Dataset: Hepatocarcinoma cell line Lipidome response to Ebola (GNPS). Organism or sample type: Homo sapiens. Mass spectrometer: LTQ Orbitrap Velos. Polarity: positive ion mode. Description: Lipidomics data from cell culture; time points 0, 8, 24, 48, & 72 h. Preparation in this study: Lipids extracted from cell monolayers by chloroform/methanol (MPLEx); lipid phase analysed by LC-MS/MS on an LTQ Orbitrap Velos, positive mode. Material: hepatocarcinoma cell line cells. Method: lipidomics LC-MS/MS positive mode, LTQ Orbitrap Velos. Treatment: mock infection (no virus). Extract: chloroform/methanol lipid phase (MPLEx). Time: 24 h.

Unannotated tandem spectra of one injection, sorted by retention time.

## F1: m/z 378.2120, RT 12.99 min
Abundant, over 50%: m/z 361.2594 / 360.2899
Less abundant, 15 to 50%: m/z 359.3668 / 248.2450 / 157.1412 / 141.0671 / 113.0668 / 111.0992 / 99.0876 / 97.1067

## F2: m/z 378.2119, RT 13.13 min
Abundant, over 50%: m/z 361.2705 / 360.2474 / 99.1104 / 97.0261
Less abundant, 15 to 50%: m/z 248.2297 / 157.0646 / 141.1092 / 123.0299 / 115.1201 / 111.0732

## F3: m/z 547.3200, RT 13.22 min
Abundant, over 50%: m/z 530.4559 / 529.4337
Less abundant, 15 to 50%: m/z 487.4367 / 473.4718 / 417.2845 / 339.3548 / 311.2805 / 265.2635 / 237.2092 / 209.1845

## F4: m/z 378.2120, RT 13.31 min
Abundant, over 50%: m/z 361.2948 / 360.2881 / 115.1353 / 99.1145 / 97.0817
Less abundant, 15 to 50%: m/z 248.2145 / 157.1542 / 141.1464 / 123.1019 / 100.9530

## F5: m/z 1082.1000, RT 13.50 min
Abundant, over 50%: m/z 1065.0355 / 601.0337
Less abundant, 15 to 50%: m/z 573.0324
Low abundance, up to 15%: m/z 1063.8553 / 1062.8417 / 619.0564

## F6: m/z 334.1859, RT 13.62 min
Abundant, over 50%: m/z 317.2356 / 316.2448
Less abundant, 15 to 50%: m/z 171.2073 / 169.0624 / 167.1549 / 157.1567 / 115.1532 / 113.1251 / 101.1374 / 97.0611

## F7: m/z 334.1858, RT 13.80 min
Abundant, over 50%: m/z 317.2547 / 316.2282
Less abundant, 15 to 50%: m/z 299.1638 / 171.1657 / 169.1181 / 167.1895 / 157.0886 / 113.0930 / 97.1214
Low abundance, up to 15%: m/z 149.0992

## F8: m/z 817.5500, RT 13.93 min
Abundant, over 50%: m/z 799.5773 / 687.4740
Less abundant, 15 to 50%: m/z 800.6528 / 757.4092 / 744.4034 / 729.3996 / 688.4998 / 433.2278 / 283.1118 / 219.2598

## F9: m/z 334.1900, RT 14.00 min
Abundant, over 50%: m/z 317.2243 / 316.2419
Less abundant, 15 to 50%: m/z 299.2853 / 274.0894 / 171.1209 / 169.1208 / 167.0459 / 112.9762 / 101.1379 / 97.0690

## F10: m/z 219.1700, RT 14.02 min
Abundant, over 50%: m/z 201.2145 / 177.0784
Less abundant, 15 to 50%: m/z 203.1628 / 191.1635 / 161.1536 / 159.0266 / 149.0649
Low abundance, up to 15%: m/z 178.0581 / 173.1967 / 107.1243

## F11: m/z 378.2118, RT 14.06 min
Abundant, over 50%: m/z 361.2521 / 360.2431 / 248.1580 / 157.0472 / 99.1146
Less abundant, 15 to 50%: m/z 115.0957 / 113.1147 / 111.0775 / 101.0573 / 97.1103

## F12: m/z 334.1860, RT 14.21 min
Abundant, over 50%: m/z 317.3247 / 316.2970
Less abundant, 15 to 50%: m/z 299.1180 / 169.1832 / 167.1756 / 115.1357 / 101.1344 / 99.1197 / 97.0720
Low abundance, up to 15%: m/z 111.1451

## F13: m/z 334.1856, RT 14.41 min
Abundant, over 50%: m/z 317.2479
Less abundant, 15 to 50%: m/z 316.1931 / 171.1360 / 169.1499 / 157.1527 / 155.1280 / 113.0680 / 109.0989 / 101.1159 / 99.0686

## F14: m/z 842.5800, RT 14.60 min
Abundant, over 50%: m/z 824.8887 / 702.6767
Less abundant, 15 to 50%: m/z 824.2636 / 807.4771 / 712.7739 / 538.4651 / 486.3064 / 485.2861 / 463.3771 / 351.1295

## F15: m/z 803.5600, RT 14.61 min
Abundant, over 50%: m/z 220.1780 / 219.1746 / 184.0737
Less abundant, 15 to 50%: m/z 716.4328 / 715.4276
Low abundance, up to 15%: m/z 677.7563 / 636.6258 / 221.1806 / 220.0625 / 123.0419

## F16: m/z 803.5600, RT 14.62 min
Abundant, over 50%: m/z 220.1447 / 219.1451
Less abundant, 15 to 50%: m/z 786.5892 / 785.7651 / 221.1366
Low abundance, up to 15%: m/z 784.6495 / 730.5137 / 715.5295 / 673.4912 / 203.2159

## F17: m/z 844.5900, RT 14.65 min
Abundant, over 50%: m/z 785.6852 / 785.0667
Less abundant, 15 to 50%: m/z 827.8474 / 826.8733 / 724.2472 / 714.4615 / 526.4175 / 502.5966 / 325.2736 / 222.1151

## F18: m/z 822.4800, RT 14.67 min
Abundant, over 50%: m/z 604.3626
Low abundance, up to 15%: m/z 804.3620 / 763.6382 / 762.6632 / 702.6606 / 692.5363 / 549.5587 / 518.2720 / 386.2299 / 184.1346

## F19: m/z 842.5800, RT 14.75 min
Abundant, over 50%: m/z 702.6308
Less abundant, 15 to 50%: m/z 825.4912 / 824.8362 / 654.6981 / 551.1879 / 544.2476 / 512.1646 / 469.1685 / 463.2275 / 454.2627

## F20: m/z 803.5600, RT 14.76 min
Abundant, over 50%: m/z 220.1435 / 219.1882
Less abundant, 15 to 50%: m/z 786.5222 / 785.6796 / 221.1611
Low abundance, up to 15%: m/z 784.6788 / 730.5535 / 729.5992 / 204.1042 / 203.1150

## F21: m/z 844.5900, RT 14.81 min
Abundant, over 50%: m/z 826.7687 / 785.5550 / 784.7153 / 757.4099 / 724.6010 / 714.4902 / 222.0026
Less abundant, 15 to 50%: m/z 825.8761 / 788.4972 / 645.5992

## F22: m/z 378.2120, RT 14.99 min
Abundant, over 50%: m/z 361.2262 / 360.3819 / 157.1612 / 123.0632 / 115.0561 / 113.1277 / 99.0991
Less abundant, 15 to 50%: m/z 343.3311 / 248.1082 / 141.1489

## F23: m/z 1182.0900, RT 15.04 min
Abundant, over 50%: m/z 1165.0479 / 701.1885
Less abundant, 15 to 50%: m/z 1163.7051 / 1123.8398 / 1095.8408 / 673.1273 / 601.1628
Low abundance, up to 15%: m/z 1152.6519 / 1136.0604 / 573.1819

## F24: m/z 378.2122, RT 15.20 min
Abundant, over 50%: m/z 361.1689 / 360.2710 / 115.0647 / 99.0689
Less abundant, 15 to 50%: m/z 359.4088 / 343.3346 / 248.2415 / 113.0663 / 111.0795 / 97.0998

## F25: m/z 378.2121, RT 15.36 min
Abundant, over 50%: m/z 361.2235 / 360.2942 / 99.0819
Less abundant, 15 to 50%: m/z 343.2491 / 248.2675 / 141.0811 / 123.0109 / 115.1409 / 113.0726 / 97.0768

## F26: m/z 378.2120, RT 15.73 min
Abundant, over 50%: m/z 361.1928 / 360.3654 / 157.1773 / 99.1230 / 97.0548
Less abundant, 15 to 50%: m/z 342.3114 / 248.0553 / 111.0940 / 101.1181 / 85.1035

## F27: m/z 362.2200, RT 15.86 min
Abundant, over 50%: m/z 345.1624
Less abundant, 15 to 50%: m/z 344.2661 / 157.1828 / 113.0439 / 99.0227
Low abundance, up to 15%: m/z 327.3213 / 125.0838 / 123.0671 / 115.0753 / 101.0472

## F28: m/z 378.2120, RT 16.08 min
Abundant, over 50%: m/z 361.2415 / 360.3505 / 248.1595 / 157.0520 / 115.0684 / 99.1264
Less abundant, 15 to 50%: m/z 318.0718 / 141.1749 / 123.1054 / 111.1393

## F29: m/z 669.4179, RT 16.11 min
Abundant, over 50%: m/z 651.6165 / 611.5917 / 308.2395
Less abundant, 15 to 50%: m/z 609.5745 / 581.5137 / 571.6457 / 539.4716 / 365.2597 / 362.4178 / 309.2475

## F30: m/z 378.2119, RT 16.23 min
Abundant, over 50%: m/z 361.1819 / 360.3702 / 248.1433 / 157.1316 / 115.1415 / 113.1254 / 99.0950
Less abundant, 15 to 50%: m/z 141.1777 / 123.1556 / 101.0529

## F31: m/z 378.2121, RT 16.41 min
Abundant, over 50%: m/z 361.2592 / 360.2261
Less abundant, 15 to 50%: m/z 318.2331 / 248.2089 / 231.1548 / 157.1400 / 141.1353 / 115.0747 / 99.1177 / 97.1173

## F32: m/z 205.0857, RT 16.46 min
Abundant, over 50%: m/z 149.0888
Less abundant, 15 to 50%: m/z 187.2229 / 177.1926 / 163.1500 / 145.1264
Low abundance, up to 15%: m/z 135.1541 / 121.0612

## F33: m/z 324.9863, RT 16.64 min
Abundant, over 50%: m/z 307.2895
Less abundant, 15 to 50%: m/z 306.3584 / 289.3234 / 279.2976 / 267.2011 / 265.2114 / 237.0290 / 209.1795 / 123.1379
Low abundance, up to 15%: m/z 167.1743

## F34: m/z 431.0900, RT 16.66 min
Abundant, over 50%: m/z 361.0266 / 343.0158
Less abundant, 15 to 50%: m/z 360.0294 / 359.0290 / 342.0187 / 341.0175 / 149.0451
Low abundance, up to 15%: m/z 431.0864 / 151.0416 / 150.0439

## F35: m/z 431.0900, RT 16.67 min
Abundant, over 50%: m/z 343.0505
Less abundant, 15 to 50%: m/z 361.0466 / 342.0591 / 341.0606
Low abundance, up to 15%: m/z 359.9905 / 359.0266

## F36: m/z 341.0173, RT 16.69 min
Abundant, over 50%: m/z 325.0506
Low abundance, up to 15%: m/z 327.0956 / 323.3021 / 281.2479 / 267.3088 / 209.1212 / 183.1667 / 123.1320

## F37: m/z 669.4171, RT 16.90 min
Abundant, over 50%: m/z 571.5005
Less abundant, 15 to 50%: m/z 651.4878 / 611.3651 / 545.5220 / 544.5420 / 539.3696
Low abundance, up to 15%: m/z 543.5651 / 425.2745 / 295.2383 / 237.1235

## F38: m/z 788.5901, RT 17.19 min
Abundant, over 50%: m/z 730.6405 / 603.6471
Low abundance, up to 15%: m/z 771.7225 / 770.1412 / 732.6007 / 602.6436 / 601.6213 / 368.2312 / 367.2546

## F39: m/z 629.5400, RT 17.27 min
Abundant, over 50%: m/z 342.2831 / 341.3212
Less abundant, 15 to 50%: m/z 343.2636
Low abundance, up to 15%: m/z 396.3491 / 344.2654 / 270.2493 / 269.2458 / 203.1693

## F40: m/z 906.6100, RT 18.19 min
Abundant, over 50%: m/z 889.7673 / 888.7035 / 847.6164 / 846.7471 / 776.5926 / 287.1456
Less abundant, 15 to 50%: m/z 887.9189 / 808.6818 / 723.8439 / 623.3123

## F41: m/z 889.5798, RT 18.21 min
Abundant, over 50%: m/z 629.5927
Less abundant, 15 to 50%: m/z 804.5802 / 758.5883
Low abundance, up to 15%: m/z 871.7548 / 829.6422 / 759.4485 / 757.6233 / 704.7731 / 605.2992 / 345.3364

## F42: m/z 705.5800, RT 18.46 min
Abundant, over 50%: m/z 184.0736
Less abundant, 15 to 50%: m/z 185.0771
Low abundance, up to 15%: m/z 186.0777 / 124.9999

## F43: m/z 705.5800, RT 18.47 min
Abundant, over 50%: m/z 184.0528
Less abundant, 15 to 50%: m/z 185.0392
Low abundance, up to 15%: m/z 687.6248 / 686.6234 / 186.0341

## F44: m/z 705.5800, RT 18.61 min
Abundant, over 50%: m/z 184.0737
Less abundant, 15 to 50%: m/z 185.0772
Low abundance, up to 15%: m/z 186.0779

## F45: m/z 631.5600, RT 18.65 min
Abundant, over 50%: m/z 342.3452
Less abundant, 15 to 50%: m/z 343.2850
Low abundance, up to 15%: m/z 346.3323 / 272.2729 / 271.2843 / 205.2588

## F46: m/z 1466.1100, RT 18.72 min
Abundant, over 50%: m/z 733.6339 / 732.7162
Less abundant, 15 to 50%: m/z 734.5947
Low abundance, up to 15%: m/z 1406.1639 / 917.7274 / 916.7405 / 915.7366 / 748.6327 / 747.6395 / 746.6594

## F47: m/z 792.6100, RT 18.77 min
Abundant, over 50%: m/z 184.0736
Less abundant, 15 to 50%: m/z 733.4794 / 609.4863 / 571.4689 / 549.4888 / 146.9819
Low abundance, up to 15%: m/z 770.5016 / 695.4628 / 587.5020 / 476.3140

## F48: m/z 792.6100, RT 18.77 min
Abundant, over 50%: m/z 734.6483 / 733.5853
Less abundant, 15 to 50%: m/z 754.5858
Low abundance, up to 15%: m/z 765.5834 / 755.6136 / 732.6058 / 651.6068 / 629.7458 / 609.5833 / 184.0887

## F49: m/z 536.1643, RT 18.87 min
Abundant, over 50%: m/z 415.0376 / 299.0624 / 281.0517 / 149.0452
Less abundant, 15 to 50%: m/z 344.9772 / 341.0185
Low abundance, up to 15%: m/z 359.0293 / 326.9666 / 223.0641 / 221.0849

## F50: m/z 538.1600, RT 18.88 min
Abundant, over 50%: m/z 417.0355 / 301.0594 / 299.0622 / 283.0488 / 281.0515 / 149.0451
Less abundant, 15 to 50%: m/z 346.9743 / 300.0627 / 282.0520 / 151.0418

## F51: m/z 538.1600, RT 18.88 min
Abundant, over 50%: m/z 521.1854
Less abundant, 15 to 50%: m/z 505.1906
Low abundance, up to 15%: m/z 521.8384 / 520.1631 / 504.1615 / 301.0724 / 299.0118 / 283.1093 / 282.1239 / 281.1005

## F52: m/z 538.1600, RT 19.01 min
Abundant, over 50%: m/z 417.0356 / 301.0593 / 299.0622 / 283.0486 / 281.0515 / 149.0450
Less abundant, 15 to 50%: m/z 346.9739 / 300.0625 / 282.0517 / 151.0417

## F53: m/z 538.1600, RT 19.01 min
Abundant, over 50%: m/z 521.1947
Less abundant, 15 to 50%: m/z 505.1616
Low abundance, up to 15%: m/z 504.3199 / 301.1749 / 299.0523 / 283.0664 / 282.0923 / 281.0724

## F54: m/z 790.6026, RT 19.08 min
Abundant, over 50%: m/z 649.5895
Less abundant, 15 to 50%: m/z 732.6483
Low abundance, up to 15%: m/z 605.6245

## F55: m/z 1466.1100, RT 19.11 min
Abundant, over 50%: m/z 733.6689 / 732.6729
Less abundant, 15 to 50%: m/z 734.6422
Low abundance, up to 15%: m/z 1407.1827 / 917.8586 / 916.7372 / 915.7311 / 748.6642 / 747.6871 / 746.6636

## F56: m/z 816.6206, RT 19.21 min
Abundant, over 50%: m/z 631.6314
Less abundant, 15 to 50%: m/z 758.7366 / 675.5889 / 630.6505
Low abundance, up to 15%: m/z 757.7198 / 756.5885 / 629.6339

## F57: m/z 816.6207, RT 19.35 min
Abundant, over 50%: m/z 758.6178
Less abundant, 15 to 50%: m/z 675.6062 / 631.6296
Low abundance, up to 15%: m/z 757.7060 / 688.9609 / 630.8266 / 629.5270

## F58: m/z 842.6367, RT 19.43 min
Abundant, over 50%: m/z 784.7172 / 783.5614 / 657.6647
Low abundance, up to 15%: m/z 825.7685 / 824.8553 / 806.8773 / 779.6172 / 659.6567 / 656.7523 / 655.7757

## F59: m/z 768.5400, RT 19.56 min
Abundant, over 50%: m/z 627.5266
Less abundant, 15 to 50%: m/z 709.4795 / 626.5233 / 585.4854 / 340.2930 / 339.2899 / 184.0736 / 146.9820
Low abundance, up to 15%: m/z 563.5042 / 341.2966

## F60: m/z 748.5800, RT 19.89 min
Abundant, over 50%: m/z 184.0846
Less abundant, 15 to 50%: m/z 624.5882 / 623.5945 / 385.2826 / 364.2791 / 185.0412
Low abundance, up to 15%: m/z 730.6689 / 186.0867

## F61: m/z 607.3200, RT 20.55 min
Abundant, over 50%: m/z 607.3229 / 280.1184 / 279.1150
Less abundant, 15 to 50%: m/z 298.1288 / 297.1255 / 281.1208 / 223.0525
Low abundance, up to 15%: m/z 494.1949 / 241.0630 / 224.0556

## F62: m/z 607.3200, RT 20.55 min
Abundant, over 50%: m/z 550.2860 / 494.2150 / 280.1212 / 279.1513
Less abundant, 15 to 50%: m/z 551.2717 / 336.2068 / 335.1989 / 298.1234 / 297.1487 / 241.0430

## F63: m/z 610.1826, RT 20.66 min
Abundant, over 50%: m/z 355.0705
Less abundant, 15 to 50%: m/z 299.0622 / 285.0100 / 281.0515 / 221.0846
Low abundance, up to 15%: m/z 415.0371 / 400.9851 / 266.9992 / 239.0953 / 149.0451

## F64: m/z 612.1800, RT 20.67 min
Abundant, over 50%: m/z 357.0679 / 356.0709 / 355.0704
Less abundant, 15 to 50%: m/z 402.9833 / 299.0620 / 287.0071 / 285.0099 / 281.0514 / 221.0845 / 149.0450

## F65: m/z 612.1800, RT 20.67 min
Abundant, over 50%: m/z 357.0698 / 356.0956 / 355.0926
Low abundance, up to 15%: m/z 595.2119 / 579.1166 / 373.1096 / 371.0883 / 283.0294 / 281.0287 / 221.0863

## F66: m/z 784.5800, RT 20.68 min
Abundant, over 50%: m/z 724.7047
Less abundant, 15 to 50%: m/z 725.5527 / 600.6570
Low abundance, up to 15%: m/z 723.9539 / 601.6242 / 599.7137 / 184.1244

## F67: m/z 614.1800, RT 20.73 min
Abundant, over 50%: m/z 359.0660 / 358.0681 / 357.0680
Less abundant, 15 to 50%: m/z 356.0709 / 355.0708 / 287.0071 / 283.0488 / 223.0810 / 221.0845 / 149.0451

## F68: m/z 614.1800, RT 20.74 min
Abundant, over 50%: m/z 359.0638 / 358.1042 / 357.0860
Less abundant, 15 to 50%: m/z 356.1067 / 355.1178
Low abundance, up to 15%: m/z 597.2334 / 581.2119 / 373.0973 / 283.1194 / 223.1879

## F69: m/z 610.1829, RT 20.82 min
Abundant, over 50%: m/z 355.0707
Less abundant, 15 to 50%: m/z 400.9854 / 299.0623 / 285.0101 / 281.0517 / 221.0848 / 149.0451
Low abundance, up to 15%: m/z 415.0373 / 266.9995 / 239.0954

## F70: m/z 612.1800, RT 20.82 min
Abundant, over 50%: m/z 357.0833 / 355.0697
Less abundant, 15 to 50%: m/z 356.0891
Low abundance, up to 15%: m/z 595.2518 / 579.2361 / 373.1416 / 371.1286 / 283.1033 / 281.1077 / 221.2159

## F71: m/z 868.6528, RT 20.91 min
Abundant, over 50%: m/z 810.6722
Less abundant, 15 to 50%: m/z 683.6677
Low abundance, up to 15%: m/z 811.4561 / 808.8074 / 586.4739 / 504.4554

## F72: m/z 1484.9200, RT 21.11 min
Abundant, over 50%: m/z 1468.0950 / 1427.2754
Less abundant, 15 to 50%: m/z 1440.2968 / 1203.6412 / 1045.8141 / 797.7793 / 783.7969 / 782.7831 / 763.7726 / 502.3583

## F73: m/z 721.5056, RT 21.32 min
Abundant, over 50%: m/z 703.6293 / 662.7130 / 591.6255 / 580.6898 / 579.9426 / 184.0789
Less abundant, 15 to 50%: m/z 712.3522 / 596.7089 / 561.4767 / 402.2098

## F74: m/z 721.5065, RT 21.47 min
Abundant, over 50%: m/z 184.0736
Less abundant, 15 to 50%: m/z 185.0776
Low abundance, up to 15%: m/z 685.7092 / 662.1352 / 510.5852 / 239.8772 / 186.0784 / 136.9915 / 95.0739 / 94.0151

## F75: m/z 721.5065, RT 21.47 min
Abundant, over 50%: m/z 580.6078 / 184.1135
Less abundant, 15 to 50%: m/z 703.5929 / 579.6674 / 578.5843 / 491.3522 / 185.1961
Low abundance, up to 15%: m/z 591.4662 / 589.4325 / 574.7266

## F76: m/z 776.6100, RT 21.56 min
Abundant, over 50%: m/z 184.0646
Less abundant, 15 to 50%: m/z 651.6373 / 185.0612
Low abundance, up to 15%: m/z 652.6395 / 186.0801

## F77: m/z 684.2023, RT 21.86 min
Abundant, over 50%: m/z 359.0291 / 355.0708 / 341.0184
Less abundant, 15 to 50%: m/z 429.0893 / 285.0102 / 281.0517 / 239.0954 / 225.0435 / 221.0848 / 149.0452

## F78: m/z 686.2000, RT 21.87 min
Abundant, over 50%: m/z 431.0879 / 361.0267 / 359.0289 / 357.0683 / 355.0706 / 343.0161 / 342.0186 / 341.0180 / 221.0846 / 149.0450

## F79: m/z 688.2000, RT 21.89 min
Abundant, over 50%: m/z 433.0783 / 432.1129 / 431.1092
Less abundant, 15 to 50%: m/z 430.1295 / 429.1162 / 357.0798
Low abundance, up to 15%: m/z 359.0804 / 358.1094 / 356.1055 / 343.0465

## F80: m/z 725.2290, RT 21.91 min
Abundant, over 50%: m/z 682.5240 / 681.5842
Less abundant, 15 to 50%: m/z 707.5362 / 666.5723 / 665.4589 / 627.5622 / 626.6151 / 601.6118
Low abundance, up to 15%: m/z 706.5392 / 664.5147

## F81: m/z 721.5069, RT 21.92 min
Abundant, over 50%: m/z 184.0737
Low abundance, up to 15%: m/z 670.8948 / 663.4974 / 633.5865 / 562.2912 / 538.7195 / 345.2107 / 234.2859 / 209.9304 / 185.0771

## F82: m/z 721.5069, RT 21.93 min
Abundant, over 50%: m/z 703.5548 / 663.5480 / 184.0708
Less abundant, 15 to 50%: m/z 704.6240 / 661.5739 / 633.3642 / 591.5077 / 580.6665 / 575.5241 / 465.3883

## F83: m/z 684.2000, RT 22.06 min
Abundant, over 50%: m/z 429.0887 / 359.0289 / 355.0704 / 341.0179
Less abundant, 15 to 50%: m/z 299.0621 / 281.0512 / 239.0952 / 225.0434 / 221.0846 / 149.0450

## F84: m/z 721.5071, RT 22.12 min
Abundant, over 50%: m/z 703.6281 / 661.5659 / 580.5531
Less abundant, 15 to 50%: m/z 663.5785 / 639.7051 / 591.4431 / 506.3989 / 465.3983 / 283.2842 / 184.0692

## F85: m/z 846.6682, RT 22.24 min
Abundant, over 50%: m/z 788.6962
Less abundant, 15 to 50%: m/z 705.7343
Low abundance, up to 15%: m/z 828.6923 / 811.5292 / 810.5059 / 787.7960 / 704.2974 / 661.7759 / 504.4541 / 184.0310

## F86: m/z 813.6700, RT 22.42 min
Abundant, over 50%: m/z 184.0650
Less abundant, 15 to 50%: m/z 794.8394 / 753.6740 / 185.0778
Low abundance, up to 15%: m/z 795.8662 / 754.7411 / 752.7609 / 629.7885 / 628.7631 / 186.1420

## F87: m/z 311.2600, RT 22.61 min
Abundant, over 50%: m/z 237.2409 / 219.2537
Less abundant, 15 to 50%: m/z 293.2045 / 137.1431 / 135.1219 / 121.1313
Low abundance, up to 15%: m/z 251.2073 / 149.1615 / 125.1317 / 97.1359

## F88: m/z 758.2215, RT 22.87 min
Abundant, over 50%: m/z 415.0375 / 359.0291 / 355.0708 / 341.0184 / 299.0623 / 281.0516 / 221.0848 / 149.0452
Less abundant, 15 to 50%: m/z 239.0954 / 225.0434

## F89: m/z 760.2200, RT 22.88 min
Abundant, over 50%: m/z 359.0291 / 341.0182 / 299.0622 / 281.0515 / 221.0847 / 149.0451
Less abundant, 15 to 50%: m/z 417.0357 / 355.0706 / 283.0488 / 225.0434

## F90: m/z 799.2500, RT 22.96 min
Abundant, over 50%: m/z 184.0395
Less abundant, 15 to 50%: m/z 781.6987 / 657.6411
Low abundance, up to 15%: m/z 739.6352 / 658.7151

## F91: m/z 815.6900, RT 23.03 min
Abundant, over 50%: m/z 184.0740
Less abundant, 15 to 50%: m/z 797.8004 / 185.0454
Low abundance, up to 15%: m/z 796.6714 / 186.0374

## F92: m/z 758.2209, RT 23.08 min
Abundant, over 50%: m/z 415.0370 / 359.0289 / 341.0180 / 299.0620 / 281.0513 / 184.0736 / 149.0450
Less abundant, 15 to 50%: m/z 355.0703 / 225.0432 / 221.0845

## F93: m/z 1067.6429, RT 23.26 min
Abundant, over 50%: m/z 955.5192 / 899.4567 / 843.3937
Less abundant, 15 to 50%: m/z 1011.5811
Low abundance, up to 15%: m/z 787.3324

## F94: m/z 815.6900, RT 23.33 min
Abundant, over 50%: m/z 184.0786
Less abundant, 15 to 50%: m/z 797.7620 / 185.0465
Low abundance, up to 15%: m/z 796.7750 / 186.1076

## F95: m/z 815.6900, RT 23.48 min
Abundant, over 50%: m/z 184.0613
Less abundant, 15 to 50%: m/z 797.8349 / 185.0547
Low abundance, up to 15%: m/z 796.8868 / 186.0812

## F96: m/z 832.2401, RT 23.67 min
Abundant, over 50%: m/z 355.0707
Less abundant, 15 to 50%: m/z 415.0376 / 359.0291 / 341.0183 / 299.0623 / 285.0102 / 281.0516 / 225.0435 / 221.0848 / 149.0451

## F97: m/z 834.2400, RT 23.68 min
Abundant, over 50%: m/z 357.0683 / 355.0705 / 221.0847 / 149.0451
Less abundant, 15 to 50%: m/z 356.0711 / 341.0177 / 299.0623 / 285.0098 / 281.0515 / 225.0435

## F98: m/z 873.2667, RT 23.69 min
Abundant, over 50%: m/z 830.6987 / 829.6617 / 814.6919 / 813.5631 / 731.6515
Less abundant, 15 to 50%: m/z 855.7090 / 854.8845 / 732.7405 / 690.6749 / 689.7139

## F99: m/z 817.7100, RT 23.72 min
Abundant, over 50%: m/z 184.0421
Less abundant, 15 to 50%: m/z 185.0443
Low abundance, up to 15%: m/z 799.7576 / 798.9323 / 186.0498

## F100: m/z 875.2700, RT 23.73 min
Abundant, over 50%: m/z 816.7595 / 815.7332
Less abundant, 15 to 50%: m/z 857.8962 / 856.9941 / 846.0866 / 837.4963 / 691.1948 / 577.4675 / 575.6287 / 184.1188

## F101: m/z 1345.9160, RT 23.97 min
Abundant, over 50%: m/z 1328.2036 / 1261.2311 / 823.7046 / 797.6523 / 547.6657
Less abundant, 15 to 50%: m/z 1310.9247 / 1036.8215 / 825.6964 / 822.6696 / 779.5146

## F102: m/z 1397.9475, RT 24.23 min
Abundant, over 50%: m/z 833.4635 / 819.4396 / 565.2365
Less abundant, 15 to 50%: m/z 851.6615 / 850.5685 / 849.6168 / 848.6367 / 847.5897 / 837.5549 / 823.5375

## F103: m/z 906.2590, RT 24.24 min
Abundant, over 50%: m/z 359.0291 / 355.0707 / 341.0183 / 221.0847
Less abundant, 15 to 50%: m/z 429.0892 / 299.0623 / 285.0101 / 281.0515 / 225.0434 / 149.0451

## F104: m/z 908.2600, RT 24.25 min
Abundant, over 50%: m/z 359.0288 / 355.0704 / 341.0180 / 281.0516 / 221.0845 / 149.0450
Less abundant, 15 to 50%: m/z 357.0681 / 356.0710 / 299.0620 / 225.0431

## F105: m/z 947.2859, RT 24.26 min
Abundant, over 50%: m/z 184.0735
Low abundance, up to 15%: m/z 759.2756 / 674.4305 / 607.8496 / 551.4084 / 429.3531 / 375.7753 / 225.7420 / 113.8999 / 91.0861

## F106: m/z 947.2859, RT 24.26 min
Abundant, over 50%: m/z 929.9263 / 928.8293 / 912.2521 / 887.7482 / 886.7581 / 864.8226
Less abundant, 15 to 50%: m/z 910.8257 / 883.7845 / 862.7534 / 592.5824

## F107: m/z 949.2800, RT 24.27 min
Abundant, over 50%: m/z 864.8564 / 863.8362
Low abundance, up to 15%: m/z 931.8747 / 930.9861 / 913.2195 / 890.8787 / 889.7599 / 888.8356 / 866.9426 / 530.5661

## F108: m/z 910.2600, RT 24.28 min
Abundant, over 50%: m/z 361.0262 / 357.0687 / 356.0715 / 355.0701 / 343.0164 / 341.0170 / 281.0517 / 221.0847 / 149.0451
Less abundant, 15 to 50%: m/z 359.0315

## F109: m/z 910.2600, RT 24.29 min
Abundant, over 50%: m/z 431.0657
Less abundant, 15 to 50%: m/z 433.0821 / 432.1094 / 430.0883 / 429.0668 / 358.0580 / 357.0758 / 356.0445 / 355.0599 / 343.0265

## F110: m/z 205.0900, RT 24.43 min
Abundant, over 50%: m/z 205.0869
Less abundant, 15 to 50%: m/z 187.1120 / 163.1118 / 159.1173
Low abundance, up to 15%: m/z 193.0206 / 177.0907 / 163.9685 / 149.0961 / 135.1174 / 131.0853

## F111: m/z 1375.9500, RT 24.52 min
Abundant, over 50%: m/z 1358.1594 / 1357.1814
Less abundant, 15 to 50%: m/z 1316.1598 / 1284.2515 / 1183.8114 / 989.6692 / 853.8468 / 837.8389 / 575.8179 / 549.5934

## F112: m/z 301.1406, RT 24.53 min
Abundant, over 50%: m/z 283.1957
Less abundant, 15 to 50%: m/z 284.2919 / 265.2433 / 245.1067 / 240.2899 / 189.2296
Low abundance, up to 15%: m/z 273.2748 / 241.2169 / 177.0393 / 167.0410

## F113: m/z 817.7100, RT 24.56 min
Abundant, over 50%: m/z 184.0833
Less abundant, 15 to 50%: m/z 799.8488 / 185.0417
Low abundance, up to 15%: m/z 798.9611 / 186.0602

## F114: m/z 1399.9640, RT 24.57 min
Abundant, over 50%: m/z 852.6388 / 851.5583 / 850.6682 / 823.5732 / 822.6448
Less abundant, 15 to 50%: m/z 849.6177 / 824.6482 / 577.5973 / 576.6320 / 548.6377

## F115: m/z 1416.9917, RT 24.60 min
Abundant, over 50%: m/z 1399.4390 / 1396.2375 / 871.5740 / 852.6643 / 850.6410 / 843.6195
Less abundant, 15 to 50%: m/z 853.7534 / 851.5060 / 847.3945 / 565.2703

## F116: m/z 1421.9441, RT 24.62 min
Abundant, over 50%: m/z 274.9700
Less abundant, 15 to 50%: m/z 575.5046 / 573.4888
Low abundance, up to 15%: m/z 601.5204 / 576.5081 / 574.4925 / 547.4734 / 256.9594 / 237.2220 / 95.0855

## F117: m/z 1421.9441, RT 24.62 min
Abundant, over 50%: m/z 849.5137 / 847.5568
Less abundant, 15 to 50%: m/z 875.5688 / 821.5096 / 601.5762 / 575.5542 / 573.5651
Low abundance, up to 15%: m/z 831.5037 / 829.5409 / 547.5134

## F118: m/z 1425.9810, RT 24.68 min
Abundant, over 50%: m/z 274.9697
Less abundant, 15 to 50%: m/z 577.5096 / 576.5073 / 575.5054 / 565.1617 / 290.9445 / 276.9734
Low abundance, up to 15%: m/z 574.4886 / 275.9744 / 256.9577
